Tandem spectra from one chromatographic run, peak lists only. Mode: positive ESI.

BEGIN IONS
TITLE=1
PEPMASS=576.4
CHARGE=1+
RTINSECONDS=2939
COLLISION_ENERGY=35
253.1 8
558.4 100
559.4 7
END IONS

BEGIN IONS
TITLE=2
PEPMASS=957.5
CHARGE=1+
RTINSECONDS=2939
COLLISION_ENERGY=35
378.4 7
379.4 8
380.3 5
396.4 7
397.4 11
398.4 7
414.4 24
415.4 27
416.3 18
722.5 3
723.5 9
724.5 21
725.5 4
765.6 7
766.5 15
767.4 5
852.5 4
893.9 3
894.6 10
895.6 4
911.6 7
912.5 100
913.6 29
938.4 16
939.5 5
END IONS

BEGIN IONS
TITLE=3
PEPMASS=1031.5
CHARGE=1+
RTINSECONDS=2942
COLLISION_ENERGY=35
293.0 16
415.2 32
577.3 19
833.0 18
851.9 10
869.5 100
970.3 24
END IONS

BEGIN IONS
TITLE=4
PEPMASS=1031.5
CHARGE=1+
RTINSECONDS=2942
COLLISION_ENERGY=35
416.1 67
685.0 22
693.2 98
695.7 80
714.3 43
723.4 71
724.4 41
738.8 47
739.5 22
799.4 27
822.1 50
837.5 24
843.6 43
852.3 23
868.9 64
869.7 56
876.2 100
988.8 51
996.2 76
END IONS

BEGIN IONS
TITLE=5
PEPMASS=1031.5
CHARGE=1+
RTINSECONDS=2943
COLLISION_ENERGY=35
294.0 5
413.3 13
416.2 11
560.3 12
577.2 4
657.7 25
691.6 19
722.7 8
724.5 5
800.1 12
816.4 6
870.3 20
871.4 100
945.6 5
989.8 9
996.5 7
1015.7 13
END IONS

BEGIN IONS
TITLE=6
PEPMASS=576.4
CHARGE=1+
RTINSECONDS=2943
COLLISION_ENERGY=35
253.2 8
558.4 100
559.5 11
END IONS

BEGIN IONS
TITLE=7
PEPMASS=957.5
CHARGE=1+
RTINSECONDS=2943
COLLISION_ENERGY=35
378.4 6
379.4 6
380.4 4
396.3 8
397.4 8
398.4 6
414.4 20
415.4 25
416.4 16
722.5 3
723.5 10
724.5 17
725.5 4
765.5 4
766.5 15
767.4 4
852.5 4
894.6 10
895.5 4
910.5 4
912.5 100
913.5 29
938.5 14
939.5 6
END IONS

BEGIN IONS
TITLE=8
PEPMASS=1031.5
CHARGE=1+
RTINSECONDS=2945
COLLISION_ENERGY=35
577.2 16
585.2 8
772.3 10
801.5 30
841.2 15
853.6 28
870.5 43
989.4 100
1015.4 41
END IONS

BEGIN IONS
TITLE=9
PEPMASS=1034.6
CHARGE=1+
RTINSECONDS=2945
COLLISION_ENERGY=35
578.2 6
741.8 17
782.5 8
840.5 11
841.7 17
842.7 10
872.2 15
930.5 13
938.2 20
946.7 11
990.7 31
998.4 12
1002.5 27
1016.3 100
1017.2 10
END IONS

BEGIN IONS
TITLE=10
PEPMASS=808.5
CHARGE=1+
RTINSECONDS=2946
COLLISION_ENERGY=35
376.3 3
378.3 32
396.3 27
414.4 44
576.4 45
704.5 3
746.5 14
764.5 100
790.4 9
END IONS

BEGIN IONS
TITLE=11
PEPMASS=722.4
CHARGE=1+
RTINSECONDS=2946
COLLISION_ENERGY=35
704.5 100
705.5 8
END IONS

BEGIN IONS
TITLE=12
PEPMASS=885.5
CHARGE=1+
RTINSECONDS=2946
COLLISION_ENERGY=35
396.3 4
722.8 5
852.8 4
861.8 8
866.4 64
867.6 100
END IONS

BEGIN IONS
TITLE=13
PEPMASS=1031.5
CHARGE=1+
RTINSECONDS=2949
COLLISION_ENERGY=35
379.4 5
398.3 12
415.2 66
416.3 59
498.2 5
507.7 7
540.0 6
559.3 9
562.7 5
577.5 21
578.3 19
579.1 8
689.2 19
707.4 9
723.2 10
725.0 14
725.6 6
727.4 8
832.6 8
868.5 18
870.0 71
870.8 54
871.5 100
936.8 6
997.6 19
1010.7 14
1014.8 21
1015.7 12
END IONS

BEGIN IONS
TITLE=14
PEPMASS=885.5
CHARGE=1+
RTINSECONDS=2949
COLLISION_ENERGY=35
253.1 7
271.2 7
379.2 6
397.3 11
414.3 5
415.3 23
577.2 6
579.2 8
687.3 8
723.3 86
787.2 4
855.5 6
862.1 7
863.8 10
865.4 5
866.6 100
867.6 67
END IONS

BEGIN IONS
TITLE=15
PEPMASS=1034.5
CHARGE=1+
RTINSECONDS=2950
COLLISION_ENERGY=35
378.9 10
383.3 9
414.4 10
416.2 5
432.2 10
477.1 12
564.3 3
578.4 20
579.4 7
605.4 12
663.3 6
705.4 5
724.0 10
726.3 8
762.1 4
818.4 12
823.3 8
825.4 5
836.5 5
840.6 8
842.0 26
851.4 5
870.4 14
872.2 85
954.3 6
980.4 24
990.4 38
1016.3 100
END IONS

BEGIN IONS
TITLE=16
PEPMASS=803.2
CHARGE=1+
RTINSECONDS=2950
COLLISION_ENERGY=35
354.5 14
408.3 31
473.2 9
476.4 11
477.4 19
495.2 19
506.2 13
531.4 19
535.2 21
566.9 31
571.4 10
573.0 62
574.1 9
576.4 26
611.1 16
641.2 100
648.0 11
655.1 48
704.4 13
728.2 12
740.5 20
758.4 28
759.4 11
766.5 11
782.5 27
784.5 72
785.3 48
794.0 81
END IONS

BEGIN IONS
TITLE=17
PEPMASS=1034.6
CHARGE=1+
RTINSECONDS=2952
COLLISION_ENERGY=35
416.2 17
417.3 14
418.4 29
432.5 15
454.5 13
538.3 11
574.4 17
631.3 13
652.6 12
698.5 10
744.2 9
788.2 13
836.0 9
842.1 35
870.4 23
871.3 51
872.4 100
888.4 12
890.5 10
913.8 13
916.3 33
944.2 49
975.7 14
980.5 11
985.7 53
990.6 14
1005.8 47
1016.4 80
END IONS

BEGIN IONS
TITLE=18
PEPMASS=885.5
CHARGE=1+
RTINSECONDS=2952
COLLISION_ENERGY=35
253.2 7
271.2 13
396.6 6
397.3 16
415.1 26
577.4 14
578.9 7
722.7 13
723.4 100
812.5 3
849.2 14
858.0 4
861.7 7
866.5 91
867.5 57
END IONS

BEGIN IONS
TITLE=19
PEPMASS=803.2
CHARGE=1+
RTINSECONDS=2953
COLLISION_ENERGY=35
390.0 42
409.3 21
435.2 19
470.9 19
525.4 26
559.2 26
569.4 13
593.3 28
594.3 19
631.7 16
640.5 18
647.7 15
674.4 14
707.1 50
713.4 31
716.7 29
722.2 27
756.4 66
757.2 16
758.4 40
769.7 12
779.1 21
784.4 100
785.3 41
786.3 17
793.7 89
794.4 15
803.4 19
END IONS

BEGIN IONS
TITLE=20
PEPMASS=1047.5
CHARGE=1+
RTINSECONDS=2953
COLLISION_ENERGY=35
397.3 8
399.3 16
415.3 11
431.2 42
574.8 8
582.3 3
592.5 7
593.3 10
703.1 3
723.2 4
737.6 9
791.3 5
793.1 3
826.5 3
885.1 100
914.5 5
928.2 5
941.8 5
998.1 5
1011.6 7
1029.8 18
1031.6 6
END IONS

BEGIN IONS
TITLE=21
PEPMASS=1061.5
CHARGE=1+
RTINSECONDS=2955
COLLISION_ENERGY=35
379.4 3
397.2 7
415.1 6
431.1 3
573.1 5
576.9 7
591.3 8
639.8 3
751.3 6
769.3 7
811.5 4
859.5 4
863.9 6
883.9 6
982.9 22
999.6 3
1007.3 4
1008.9 14
1017.4 100
1031.5 4
1043.4 4
1045.5 21
END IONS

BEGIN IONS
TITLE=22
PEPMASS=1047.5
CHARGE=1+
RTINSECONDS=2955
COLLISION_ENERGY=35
327.3 4
358.0 4
379.4 6
395.3 5
398.3 4
399.3 7
415.3 17
431.2 43
491.4 5
543.1 8
577.6 3
591.2 4
593.0 40
616.2 3
662.2 3
693.5 4
699.4 3
721.1 5
755.1 5
849.3 5
885.1 100
931.7 5
966.7 6
1003.8 5
1005.2 4
1011.4 6
1017.5 5
1029.5 21
END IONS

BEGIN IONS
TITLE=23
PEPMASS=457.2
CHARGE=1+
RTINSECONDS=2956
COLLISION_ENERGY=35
133.0 15
147.1 12
187.3 13
204.9 8
209.1 20
243.3 8
267.1 7
275.2 39
293.4 15
295.2 31
313.4 7
337.3 7
368.8 13
370.5 13
381.6 13
384.0 29
399.2 9
404.6 7
411.4 11
412.6 13
421.0 18
427.6 15
438.5 17
439.3 100
440.7 25
445.3 11
449.2 16
457.2 14
END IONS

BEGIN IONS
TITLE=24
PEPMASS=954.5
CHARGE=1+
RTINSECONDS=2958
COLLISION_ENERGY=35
378.3 18
396.4 18
414.4 49
576.5 6
722.5 26
750.5 4
764.5 24
850.6 6
892.5 16
910.5 100
936.4 15
END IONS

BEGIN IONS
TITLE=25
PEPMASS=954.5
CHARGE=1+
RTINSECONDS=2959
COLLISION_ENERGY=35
378.3 19
379.4 5
396.4 23
397.4 6
414.4 61
415.5 18
576.4 5
602.5 3
722.5 31
723.5 13
750.6 5
764.5 25
765.6 9
850.5 5
851.5 4
892.5 12
893.6 9
910.5 100
911.5 56
936.5 16
937.5 8
END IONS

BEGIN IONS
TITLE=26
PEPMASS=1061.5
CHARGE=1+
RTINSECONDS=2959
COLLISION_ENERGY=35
415.3 29
447.2 4
522.8 5
577.3 23
591.6 16
657.3 9
695.6 7
719.4 5
734.6 7
736.4 6
737.1 15
740.7 5
741.6 11
863.2 9
879.0 15
883.2 13
887.2 6
898.3 17
899.2 25
929.9 17
964.8 17
983.3 15
1002.6 6
1017.5 100
1028.4 8
1043.2 13
1047.6 21
END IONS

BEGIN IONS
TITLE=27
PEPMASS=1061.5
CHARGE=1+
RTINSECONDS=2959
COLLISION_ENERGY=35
380.4 8
397.5 12
416.5 13
447.2 8
524.4 9
560.2 12
576.0 10
579.3 14
592.4 13
596.9 10
670.3 7
673.1 14
688.1 30
713.5 15
754.3 55
810.4 12
827.2 14
899.8 30
900.9 18
945.9 25
1002.0 10
1017.2 10
1018.4 100
1022.8 27
1030.0 18
1042.4 77
1044.6 17
1061.9 14
END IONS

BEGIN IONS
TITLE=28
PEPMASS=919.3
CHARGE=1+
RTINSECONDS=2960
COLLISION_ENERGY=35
303.0 64
465.0 22
757.1 100
END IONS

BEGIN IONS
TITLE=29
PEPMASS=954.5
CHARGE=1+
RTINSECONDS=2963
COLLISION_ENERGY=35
378.4 16
396.3 19
413.4 6
414.4 51
576.4 7
722.5 29
750.5 5
764.5 20
850.5 6
868.5 3
892.5 15
910.5 100
935.4 5
936.5 16
END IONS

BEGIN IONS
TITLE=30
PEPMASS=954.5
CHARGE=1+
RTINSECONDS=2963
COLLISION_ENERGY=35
378.3 18
379.4 6
396.3 22
397.4 6
413.8 5
414.4 63
415.5 18
576.4 8
722.5 28
723.5 15
750.5 3
751.5 3
764.5 19
765.6 11
808.5 3
850.5 4
851.6 4
892.5 12
893.6 9
910.5 100
911.5 56
936.4 14
937.4 9
END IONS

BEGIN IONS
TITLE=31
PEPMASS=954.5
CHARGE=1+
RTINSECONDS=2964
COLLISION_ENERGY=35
378.4 8
379.4 8
396.3 9
397.4 11
414.4 30
415.4 35
416.4 4
577.5 4
722.7 7
723.5 20
724.5 6
751.5 3
764.6 5
765.5 20
766.6 5
851.5 4
893.5 12
894.5 5
911.5 100
912.5 30
937.5 13
938.6 5
END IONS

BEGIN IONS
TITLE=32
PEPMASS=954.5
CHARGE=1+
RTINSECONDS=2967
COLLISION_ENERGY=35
377.4 3
378.4 17
395.3 10
396.3 21
413.3 16
414.4 53
575.4 4
576.4 6
721.6 9
722.5 27
750.5 4
764.4 21
850.4 5
868.5 3
891.9 3
892.6 12
910.4 100
935.4 14
936.5 22
END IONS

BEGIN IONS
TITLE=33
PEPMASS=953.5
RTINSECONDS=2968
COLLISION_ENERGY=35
311.4 4
315.1 4
329.3 6
359.3 5
377.4 16
395.4 63
413.3 100
437.2 5
439.4 4
455.4 6
565.2 4
575.4 16
583.2 10
703.6 4
721.3 39
807.4 14
891.4 10
908.7 3
909.4 15
935.4 93
END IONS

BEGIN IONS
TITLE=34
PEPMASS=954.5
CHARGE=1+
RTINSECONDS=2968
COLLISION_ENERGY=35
378.4 19
379.5 7
396.4 25
397.3 6
414.3 71
415.4 21
576.3 7
577.4 3
722.4 29
723.6 19
750.5 4
764.4 21
765.5 8
850.5 5
851.5 4
892.5 14
893.6 10
910.5 100
911.5 55
936.5 22
937.4 12
END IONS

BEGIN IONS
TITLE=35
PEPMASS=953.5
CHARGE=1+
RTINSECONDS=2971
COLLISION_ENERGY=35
311.2 7
315.2 4
377.4 18
395.3 54
413.3 100
437.5 4
455.2 4
557.3 4
565.3 9
575.5 11
583.3 7
703.5 5
721.4 29
807.5 6
891.5 7
909.5 12
935.4 95
END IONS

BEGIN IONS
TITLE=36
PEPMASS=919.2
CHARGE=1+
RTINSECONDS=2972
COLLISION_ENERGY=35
303.0 70
465.1 18
757.0 100
END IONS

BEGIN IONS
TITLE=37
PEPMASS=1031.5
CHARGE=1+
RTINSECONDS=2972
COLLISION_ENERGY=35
329.1 15
397.5 19
415.8 30
491.2 18
572.6 9
579.4 20
627.5 8
713.1 10
736.1 8
797.5 10
803.1 10
804.2 12
815.2 18
818.4 14
841.1 11
853.0 29
860.5 14
870.5 26
871.1 100
876.8 12
951.9 43
954.3 15
983.4 8
989.0 12
989.6 98
1007.4 10
1015.5 44
1023.1 50
END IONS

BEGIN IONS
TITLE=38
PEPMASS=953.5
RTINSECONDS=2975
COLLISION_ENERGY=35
311.2 7
315.5 3
329.2 5
360.8 3
377.3 15
395.3 67
413.4 98
437.2 5
439.4 5
455.2 5
523.5 3
565.3 8
575.5 15
583.3 11
627.1 4
703.5 6
721.3 49
791.3 4
807.3 12
891.3 7
892.4 4
906.6 4
908.6 8
909.6 13
935.4 100
END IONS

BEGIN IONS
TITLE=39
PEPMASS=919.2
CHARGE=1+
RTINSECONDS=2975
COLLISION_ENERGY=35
303.0 63
465.1 19
757.1 100
END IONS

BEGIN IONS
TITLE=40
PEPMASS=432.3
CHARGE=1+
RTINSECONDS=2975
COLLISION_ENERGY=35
198.1 50
216.1 100
258.2 3
293.2 24
414.3 49
END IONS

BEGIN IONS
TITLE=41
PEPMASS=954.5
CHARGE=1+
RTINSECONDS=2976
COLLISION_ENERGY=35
378.3 6
379.3 6
396.4 8
397.3 8
398.4 4
414.3 18
415.4 25
416.4 12
722.4 5
723.4 15
724.6 10
752.5 4
764.4 10
765.4 11
766.6 8
852.6 5
893.4 8
894.6 12
911.5 66
912.5 100
937.4 15
938.6 12
END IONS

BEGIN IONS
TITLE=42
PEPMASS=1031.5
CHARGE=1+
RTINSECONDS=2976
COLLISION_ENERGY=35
415.4 45
417.4 53
461.0 21
517.2 13
544.0 29
563.6 22
578.5 10
624.5 21
680.6 12
683.2 25
722.6 15
745.1 26
759.3 10
766.3 21
817.5 17
825.5 27
841.3 67
842.6 13
848.4 10
870.5 17
871.4 83
885.7 23
896.3 16
959.3 10
989.4 69
1010.3 20
1015.3 100
1022.8 44
END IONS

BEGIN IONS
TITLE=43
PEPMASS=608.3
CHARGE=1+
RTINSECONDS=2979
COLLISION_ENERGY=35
471.2 100
472.3 4
590.4 4
591.3 3
END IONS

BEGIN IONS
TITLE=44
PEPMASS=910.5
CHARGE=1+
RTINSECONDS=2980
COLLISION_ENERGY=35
892.5 100
893.5 11
END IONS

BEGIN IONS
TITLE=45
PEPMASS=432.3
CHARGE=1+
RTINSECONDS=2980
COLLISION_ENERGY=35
198.1 46
216.1 100
293.2 24
414.3 49
END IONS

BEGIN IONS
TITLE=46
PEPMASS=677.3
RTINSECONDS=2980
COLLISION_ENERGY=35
318.0 8
379.1 7
408.7 8
428.0 9
458.9 28
485.1 20
497.0 12
507.2 6
513.4 12
514.2 11
515.2 16
516.0 8
520.3 24
522.3 40
547.4 10
561.2 14
568.0 7
580.9 11
588.1 7
593.1 7
617.1 6
627.4 10
640.2 10
645.3 8
646.1 8
658.5 29
659.4 100
669.0 12
END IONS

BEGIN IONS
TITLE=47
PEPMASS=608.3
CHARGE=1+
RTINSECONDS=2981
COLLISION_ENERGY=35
471.2 45
472.2 100
473.4 4
591.4 6
592.4 4
END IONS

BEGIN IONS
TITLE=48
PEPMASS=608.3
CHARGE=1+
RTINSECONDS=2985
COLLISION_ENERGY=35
471.2 100
472.4 4
590.4 3
END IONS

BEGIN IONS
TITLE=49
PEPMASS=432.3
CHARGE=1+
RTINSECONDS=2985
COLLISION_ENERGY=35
198.1 45
216.1 100
293.2 26
414.3 50
END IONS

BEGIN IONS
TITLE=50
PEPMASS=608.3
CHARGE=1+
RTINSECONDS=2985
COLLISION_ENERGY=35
471.2 50
472.2 100
473.4 4
591.3 6
592.4 3
END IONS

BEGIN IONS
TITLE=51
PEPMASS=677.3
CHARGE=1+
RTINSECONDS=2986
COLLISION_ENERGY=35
244.9 7
326.8 7
349.9 11
372.9 14
408.2 7
415.1 11
431.4 9
459.0 46
479.4 10
496.6 12
497.3 17
498.3 16
513.1 9
515.2 7
520.2 19
522.2 25
543.4 31
548.5 9
567.6 12
571.5 13
609.3 23
617.5 16
632.5 12
641.4 16
645.9 10
658.4 39
659.3 100
660.4 17
END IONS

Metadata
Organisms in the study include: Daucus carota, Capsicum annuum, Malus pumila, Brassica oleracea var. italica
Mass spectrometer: LTQ-FT (Thermo Fisher Scientific)
This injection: organism: Solanum melongena; tissue: fruit; isolate: KDRI2022_SE62_KP006
Data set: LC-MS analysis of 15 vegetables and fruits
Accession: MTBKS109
